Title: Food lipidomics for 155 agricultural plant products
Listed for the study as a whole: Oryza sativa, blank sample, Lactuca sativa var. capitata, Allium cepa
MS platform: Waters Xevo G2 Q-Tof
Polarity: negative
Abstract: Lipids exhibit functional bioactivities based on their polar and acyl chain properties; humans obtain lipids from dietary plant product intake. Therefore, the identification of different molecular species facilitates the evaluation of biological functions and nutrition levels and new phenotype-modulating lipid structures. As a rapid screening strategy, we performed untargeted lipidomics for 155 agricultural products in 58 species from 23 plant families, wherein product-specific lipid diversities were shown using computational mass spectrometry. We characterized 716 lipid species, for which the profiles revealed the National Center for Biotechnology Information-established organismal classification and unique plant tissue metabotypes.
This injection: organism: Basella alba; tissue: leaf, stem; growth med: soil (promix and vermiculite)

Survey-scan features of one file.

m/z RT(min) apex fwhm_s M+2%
904.692 6.68 5.4e2 3 -
873.637 6.68 2.8e2 2 -
884.651 6.68 2.5e2 2 -
142.880 6.68 2.4e2 2 -
901.694 6.68 2.3e2 2 -
672.467 6.69 2.6e2 3 -
670.443 6.69 3.6e2 4 -
872.650 6.69 3.5e2 2 -
144.883 6.69 3.4e2 6 -
983.775 6.69 3.2e2 2 -
937.527 6.70 6.3e2 4 -
853.661 6.70 3.6e2 1 -
769.663 6.70 2.5e2 3 -
752.682 6.70 3.6e2 3 -
106.040 6.70 3.3e2 3 -
1045.785 6.70 2.4e2 1 -
903.688 6.70 3.4e2 2 -
600.513 6.70 3.0e2 1 -
322.713 6.70 2.4e2 3 -
1105.729 6.71 2.5e2 2 -
906.677 6.71 5.1e2 5 -
697.484 6.71 3.4e2 2 -
752.667 6.71 3.2e2 2 -
691.426 6.71 2.8e2 2 -
933.691 6.72 4.2e2 3 -
187.944 6.72 2.8e2 4 -
1010.790 6.72 4.6e2 2 -
195.813 6.72 4.2e2 5 -
197.813 6.72 3.9e2 2 -
599.510 6.72 3.6e2 2 -
1054.698 6.72 2.3e2 3 -
692.447 6.72 2.1e2 6 -
197.809 6.72 6.0e2 6 -
672.473 6.72 3.9e2 2 -
928.695 6.72 3.7e2 1 -
872.634 6.72 3.3e2 2 -
938.555 6.72 2.8e2 3 -
137.033 6.72 2.4e2 2 -
101.934 6.73 2.2e2 6 -
943.721 6.73 7.0e2 2 -
1105.745 6.73 3.0e2 3 -
957.708 6.74 7.2e2 4 -
671.472 6.74 6.8e2 2 -
693.452 6.74 6.2e2 10 -
670.458 6.74 5.6e2 6 -
1086.830 6.74 2.6e2 2 -
148.053 6.74 2.4e2 3 -
873.649 6.74 2.3e2 2 -
1146.791 6.74 6.7e2 3 -
880.682 6.74 5.2e2 4 -
904.678 6.74 5.2e2 4 -
1033.806 6.74 4.6e2 1 -
1243.781 6.74 3.0e2 2 -
124.055 6.74 2.2e2 3 -
1119.777 6.75 7.6e2 5 43
144.879 6.75 3.6e2 3 -
1120.761 6.75 3.4e2 2 -
848.600 6.75 7.0e2 4 -
903.699 6.75 2.6e2 3 -
930.724 6.76 6.4e2 3 -
933.680 6.76 6.4e2 2 -
872.649 6.76 4.3e2 3 -
1010.783 6.76 3.5e2 2 -
802.555 6.76 2.4e2 1 -
1131.811 6.76 7.7e2 4 -
142.879 6.76 4.8e2 2 -
195.812 6.77 5.1e2 3 -
1445.965 6.77 4.0e2 3 -
900.668 6.77 2.8e2 2 -
884.639 6.77 2.3e2 4 -
928.711 6.77 6.2e2 1 -
849.603 6.77 4.9e2 3 -
145.924 6.77 3.9e2 1 -
903.683 6.77 3.4e2 5 -
219.845 6.77 3.2e2 2 -
136.051 6.77 2.4e2 2 -
130.041 6.77 2.2e2 2 -
931.710 6.78 4.6e2 3 -
1131.776 6.78 5.5e2 3 -
123.055 6.78 4.6e2 2 -
869.686 6.78 3.7e2 4 -
320.719 6.78 2.6e2 3 -
1117.812 6.78 2.3e2 1 -
927.711 6.78 7.1e2 4 -
933.711 6.78 3.7e2 3 -
1071.774 6.78 3.5e2 3 -
898.658 6.79 5.1e2 3 -
885.645 6.79 2.5e2 2 -
159.980 6.79 2.2e2 4 -
125.036 6.79 2.2e2 4 -
945.708 6.80 3.4e2 2 -
1098.795 6.80 3.1e2 2 -
960.710 6.80 3.1e2 1 -
142.883 6.80 2.9e2 8 -
199.802 6.80 2.7e2 3 -
485.286 6.80 2.1e2 3 -
1096.778 6.80 5.7e2 3 -
868.683 6.80 5.6e2 4 -
934.696 6.80 3.4e2 3 -
1443.948 6.81 3.6e2 3 -
1101.786 6.81 3.3e2 4 -
938.545 6.81 7.3e2 2 -
1096.798 6.81 6.0e2 5 -
1097.799 6.82 7.1e2 4 -
693.454 6.82 6.4e2 7 -
871.626 6.82 4.9e2 7 -
941.724 6.82 3.1e2 2 -
1134.709 6.82 2.7e2 4 -
849.626 6.82 2.6e2 3 -
929.701 6.82 2.3e2 2 -
939.727 6.83 5.2e2 2 -
944.728 6.83 4.5e2 4 -
915.704 6.83 3.6e2 2 -
930.714 6.83 4.5e2 2 -
571.480 6.83 4.0e2 5 -
939.530 6.83 2.2e2 2 -
1008.757 6.84 5.0e2 2 -
134.034 6.84 3.0e2 3 -
1131.756 6.84 4.4e2 2 -
959.723 6.85 2.6e2 3 -
694.462 6.85 2.1e2 3 -
122.035 6.85 2.1e2 2 -
898.655 6.85 4.7e2 3 -
1122.803 6.85 2.8e2 2 -
159.976 6.85 2.2e2 3 -
695.465 6.86 5.3e2 6 -
199.805 6.86 3.8e2 2 -
187.941 6.86 3.0e2 3 -
673.483 6.86 2.2e2 2 -
134.040 6.86 3.2e2 1 -
1123.807 6.86 3.0e2 2 -
221.842 6.86 2.7e2 4 -
672.465 6.87 5.1e2 6 -
1062.817 6.87 4.3e2 1 -
697.483 6.87 3.2e2 5 -
937.544 6.87 2.8e2 1 -
1447.950 6.87 6.4e2 7 -
932.693 6.87 3.1e2 2 -
917.719 6.88 4.5e2 1 -
144.878 6.88 3.5e2 4 -
914.665 6.88 3.0e2 2 -
121.042 6.88 3.0e2 2 -
137.012 6.88 2.9e2 1 -
559.438 6.88 5.8e2 4 -
930.702 6.88 3.4e2 2 -
938.534 6.88 3.2e2 3 -
1095.776 6.88 2.9e2 1 -
886.651 6.88 2.7e2 2 -
486.288 6.88 2.6e2 2 -
144.881 6.88 5.8e2 2 -
127.052 6.88 3.0e2 2 -
124.052 6.88 2.3e2 2 -
480.488 6.89 6.3e2 4 -
670.461 6.90 6.2e2 4 -
695.471 6.90 4.7e2 5 -
1448.960 6.90 2.3e2 1 -
870.630 6.90 5.9e2 6 -
872.644 6.90 4.6e2 5 -
137.035 6.90 2.4e2 5 -
107.026 6.91 4.7e2 2 -
101.931 6.91 4.4e2 1 -
933.698 6.91 3.4e2 4 -
914.712 6.91 2.5e2 2 -
766.702 6.91 5.0e2 2 -
944.752 6.91 2.6e2 4 -
939.532 6.92 4.0e2 3 -
965.729 6.92 2.4e2 4 -
865.622 6.92 2.9e2 2 -
934.683 6.92 2.7e2 3 -
930.700 6.92 4.4e2 1 -
697.488 6.92 3.4e2 4 -
199.809 6.92 3.1e2 5 -
1053.766 6.93 2.8e2 2 -
543.444 6.93 2.3e2 2 -
871.641 6.93 3.4e2 2 -
982.722 6.93 2.9e2 2 -
1157.782 6.93 2.7e2 2 -
899.699 6.94 7.8e2 3 -
694.447 6.94 2.5e2 2 -
479.485 6.94 4.8e2 2 -
1085.833 6.95 3.3e2 2 -
783.683 6.95 2.4e2 2 -
934.701 6.95 2.3e2 2 -
1144.786 6.95 2.1e2 4 -
898.659 6.95 5.7e2 5 -
953.726 6.95 4.0e2 3 -
872.632 6.95 2.9e2 5 -
320.722 6.95 2.3e2 2 -
960.719 6.95 2.1e2 3 -
136.051 6.95 2.6e2 3 -
696.482 6.95 2.2e2 2 -
899.688 6.96 6.3e2 4 -
1447.976 6.96 5.6e2 4 -
187.942 6.96 3.8e2 1 -
927.722 6.96 2.3e2 2 -
933.695 6.96 3.5e2 2 -
1085.813 6.96 2.4e2 3 -
673.490 6.96 2.3e2 2 -
914.666 6.96 2.1e2 3 -
1447.948 6.97 5.5e2 2 -
